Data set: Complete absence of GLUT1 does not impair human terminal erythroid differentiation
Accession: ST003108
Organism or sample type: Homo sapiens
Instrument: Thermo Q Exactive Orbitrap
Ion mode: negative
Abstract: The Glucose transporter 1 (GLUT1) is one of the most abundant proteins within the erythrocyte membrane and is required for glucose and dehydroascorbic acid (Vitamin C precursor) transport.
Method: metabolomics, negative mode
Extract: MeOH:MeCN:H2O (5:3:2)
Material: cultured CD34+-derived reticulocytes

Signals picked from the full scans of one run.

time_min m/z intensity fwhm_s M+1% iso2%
2.26 473.220 1.4e4 2 - -
2.26 832.606 1.0e4 3 - -
2.26 614.358 3.5e4 17 - -
2.26 405.304 2.7e4 16 - -
2.26 909.549 1.5e4 4 - -
2.26 591.390 1.4e4 2 - -
2.26 354.202 1.2e4 16 - -
2.26 405.123 1.2e4 2 - -
2.26 239.128 1.0e4 22 - -
2.26 793.559 9.5e3 5 - -
2.27 687.412 2.7e4 1 - -
2.27 311.259 1.3e4 5 - -
2.27 219.087 8.0e3 9 - -
2.28 522.201 7.0e4 2 41 -
2.28 459.206 3.9e4 2 - -
2.28 505.211 3.8e4 2 - -
2.28 671.417 2.3e4 2 - -
2.28 241.038 1.6e4 2 - -
2.28 85.028 8.1e3 2 - -
2.28 301.181 1.4e4 2 - -
2.29 295.227 6.0e4 3 24 -
2.29 455.268 2.9e4 22 - -
2.29 795.518 2.4e4 5 - -
2.29 234.149 8.1e3 2 - -
2.29 363.185 2.9e4 17 - -
2.29 475.321 2.0e4 2 - -
2.29 796.519 2.0e4 6 - -
2.29 423.270 1.5e4 16 - -
2.29 413.166 1.5e4 12 - -
2.29 427.182 1.5e4 13 - -
2.29 227.056 1.4e4 2 - -
2.29 319.228 1.4e4 5 - -
2.29 613.559 1.2e4 15 - -
2.29 593.392 1.1e4 8 - -
2.29 315.254 1.1e4 2 - -
2.29 142.050 1.1e4 3 - -
2.29 873.565 1.1e4 4 - -
2.29 122.974 1.0e4 4 - -
2.29 510.262 9.7e3 7 - -
2.29 417.267 7.7e3 5 - -
